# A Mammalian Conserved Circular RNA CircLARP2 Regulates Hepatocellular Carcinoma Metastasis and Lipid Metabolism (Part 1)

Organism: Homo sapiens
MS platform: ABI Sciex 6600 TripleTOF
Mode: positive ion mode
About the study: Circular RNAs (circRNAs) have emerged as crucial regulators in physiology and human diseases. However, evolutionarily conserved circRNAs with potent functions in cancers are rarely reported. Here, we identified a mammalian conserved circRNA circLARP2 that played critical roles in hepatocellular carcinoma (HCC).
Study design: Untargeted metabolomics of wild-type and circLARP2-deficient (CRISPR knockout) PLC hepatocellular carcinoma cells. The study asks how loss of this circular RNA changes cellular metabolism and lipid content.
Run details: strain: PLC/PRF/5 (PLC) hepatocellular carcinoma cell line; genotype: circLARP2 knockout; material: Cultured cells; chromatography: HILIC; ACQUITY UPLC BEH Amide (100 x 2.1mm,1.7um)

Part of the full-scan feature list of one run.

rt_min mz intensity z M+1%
4.62 246.132 1.4e4 1 17
4.62 232.168 1.2e4 1 16
4.62 92.050 3.1e3 - -
4.62 229.030 2.7e3 - -
4.63 225.968 1.1e4 1 9
4.63 337.055 7.1e3 1 14
4.63 136.652 6.3e3 - -
4.63 273.133 4.5e3 - -
4.63 175.117 3.7e3 - -
4.64 188.175 5.4e3 - -
4.64 188.007 3.6e3 - -
4.64 359.038 2.8e3 - -
4.64 149.026 2.6e3 - -
4.64 124.023 2.3e3 - -
4.65 209.996 7.9e3 1 7
4.65 188.004 4.5e3 - -
4.65 221.090 2.8e3 - -
4.67 194.021 5.9e3 - -
4.67 248.027 3.2e3 - -
4.67 148.041 2.9e3 - -
4.68 144.101 1.1e4 1 12
4.68 161.128 8.2e3 - -
4.68 84.080 3.6e3 - -
4.68 207.042 2.4e3 - -
4.69 121.104 3.8e3 - -
4.69 371.056 2.8e3 - -
4.70 349.074 5.8e3 - -
4.70 146.163 2.8e3 - -
4.70 140.002 2.5e3 - -
4.71 282.117 2.1e4 - -
4.71 405.059 9.9e3 1 18
4.71 98.975 6.3e3 - -
4.71 383.074 5.0e3 - -
4.71 478.999 2.7e3 1 20
4.71 85.909 2.6e3 - -
4.72 206.040 1.8e4 - -
4.72 361.091 9.2e3 1 17
4.72 166.046 8.2e3 1 9
4.72 383.070 6.1e3 - -
4.72 399.046 4.2e3 1 32
4.72 566.120 3.8e3 - -
4.72 345.112 3.0e3 - -
4.73 184.058 1.5e4 1 9
4.73 405.063 8.6e3 1 20
4.73 200.030 8.4e3 1 9
4.73 588.111 2.8e3 - -
4.74 604.084 5.8e3 - -
4.74 494.969 3.3e3 - -
4.74 72.081 2.5e3 - -
4.75 620.059 2.0e4 - -
4.75 421.037 1.7e4 1 14
4.77 424.992 1.3e4 - -
4.77 319.989 7.0e3 - -
4.77 632.962 5.7e3 - -
4.77 160.900 3.9e3 - -
4.78 417.965 1.5e4 - -
4.78 323.945 1.4e4 1 12
4.78 208.012 1.2e4 - -
4.78 711.897 6.9e3 1 19
4.78 828.916 6.8e3 - -
4.78 227.967 6.5e3 - -
4.78 515.945 5.0e3 - -
4.78 830.913 3.9e3 - -
4.78 473.874 3.8e3 - -
4.78 294.928 3.3e3 - -
4.78 615.919 2.8e3 - -
4.78 94.928 2.8e3 - -
4.78 376.926 2.5e3 - -
4.78 226.971 2.5e3 - -
4.78 175.025 2.4e3 - -
4.78 767.799 2.3e3 - -
4.79 531.915 1.6e4 - -
4.79 421.922 1.3e4 1 13
4.79 178.872 1.2e4 - -
4.79 392.903 1.2e4 - -
4.79 470.803 1.0e4 - -
4.79 192.906 9.3e3 - -
4.79 533.913 7.4e3 - -
4.79 308.848 6.0e3 - -
4.79 731.869 5.8e3 - -
4.79 403.965 5.5e3 - -
4.79 220.943 5.4e3 - -
4.79 584.810 5.3e3 - -
4.79 310.844 4.6e3 - -
4.79 166.950 4.6e3 - -
4.79 519.898 4.3e3 - -
4.79 633.888 4.0e3 1 24
4.79 362.902 3.2e3 - -
4.79 650.784 3.1e3 - -
4.79 264.926 3.0e3 - -
4.79 599.918 3.0e3 1 31
4.79 748.761 3.0e3 - -
4.79 394.901 2.8e3 - -
4.79 112.894 2.8e3 - -
4.80 666.757 1.8e4 1 16
4.80 764.732 1.3e4 1 21
4.80 372.826 1.2e4 - -
4.80 568.781 1.1e4 1 14
4.80 290.884 1.1e4 - -
4.80 715.849 9.5e3 - -
4.80 617.874 7.9e3 1 16
4.80 472.801 5.6e3 - -
4.80 717.851 5.1e3 - -
4.80 486.834 5.0e3 - -
4.80 504.799 4.9e3 - -
4.80 374.824 4.7e3 - -
4.80 292.882 4.6e3 - -
4.80 697.895 4.4e3 - -
4.80 437.940 3.8e3 - -
4.80 506.796 3.7e3 - -
4.80 923.818 3.6e3 1 32
4.80 586.811 3.5e3 - -
4.80 670.752 3.3e3 - -
4.80 827.840 3.1e3 - -
4.80 558.855 2.9e3 - -
4.80 768.728 2.8e3 - -
4.81 290.881 1.0e4 - -
4.81 862.708 9.0e3 1 24
4.81 960.686 8.0e3 - -
4.81 602.778 7.8e3 - -
4.81 604.772 7.1e3 - -
4.81 1058.665 5.8e3 - -
4.81 1158.633 3.8e3 1 36
4.81 656.831 3.6e3 1 42
4.81 866.703 2.5e3 - -
4.81 210.873 2.4e3 - -
4.81 278.953 2.4e3 - -
4.82 962.684 7.1e3 1 20
4.82 1060.665 5.1e3 1 33
4.82 210.870 3.2e3 - -
4.82 236.184 2.4e3 - -
4.82 1024.722 2.3e3 - -
4.84 331.865 5.9e3 - -
4.84 472.808 4.4e3 - -
4.84 1156.636 4.3e3 - -
4.85 826.773 1.8e4 1 13
4.85 434.864 1.7e4 - -
4.85 728.797 1.7e4 1 22
4.85 1118.705 1.4e4 1 28
4.85 1116.701 1.2e4 1 43
4.85 1022.726 1.0e4 - -
4.85 1068.721 4.3e3 1 70
4.85 925.749 3.2e3 1 89
4.85 1167.692 3.1e3 - -
4.85 798.727 3.0e3 - -
4.85 1160.639 2.8e3 - -
4.86 234.192 8.3e3 - -
4.86 256.980 5.7e3 - -
4.86 140.934 5.3e3 - -
4.86 1100.730 3.7e3 - -
4.86 624.873 3.6e3 - -
4.86 881.821 3.6e3 - -
4.87 806.798 2.0e4 - -
4.87 687.856 1.9e4 - -
4.87 689.850 9.0e3 - -
4.87 1002.753 6.8e3 - -
4.87 686.879 6.6e3 - -
4.87 781.858 6.5e3 - -
4.87 785.831 6.2e3 - -
4.87 1004.750 5.9e3 - -
4.87 493.898 5.8e3 - -
4.87 883.808 4.9e3 - -
4.87 783.853 4.6e3 - -
4.87 879.832 4.6e3 - -
4.87 593.873 4.5e3 - -
4.87 787.825 3.8e3 - -
4.87 810.801 3.5e3 - -
4.87 267.110 2.9e3 - -
4.87 908.772 2.7e3 - -
4.88 806.802 2.0e4 - -
4.88 487.926 2.0e4 - -
4.88 393.922 1.6e4 - -
4.88 614.845 1.5e4 - -
4.88 355.966 1.5e4 - -
4.88 808.800 1.3e4 - -
4.88 904.777 1.1e4 1 31
4.88 516.866 1.1e4 - -
4.88 747.871 9.7e3 - -
4.88 551.918 7.3e3 - -
4.88 489.926 7.0e3 - -
4.88 395.920 6.7e3 - -
4.88 511.005 6.7e3 - -
4.88 740.936 6.1e3 - -
4.88 649.895 5.3e3 - -
4.88 712.815 4.9e3 - -
4.88 650.908 4.2e3 - -
4.89 790.827 2.1e4 - -
4.89 475.929 1.3e4 - -
4.89 671.884 1.3e4 - -
4.89 792.823 1.2e4 - -
4.89 888.802 1.2e4 - -
4.89 575.901 1.1e4 - -
4.89 297.944 9.8e3 - -
4.89 447.006 9.6e3 - -
4.89 765.883 8.6e3 - -
4.89 535.950 8.4e3 - -
4.89 418.891 7.6e3 - -
4.89 349.032 7.5e3 - -
4.89 753.883 6.0e3 - -
4.89 986.782 6.0e3 - -
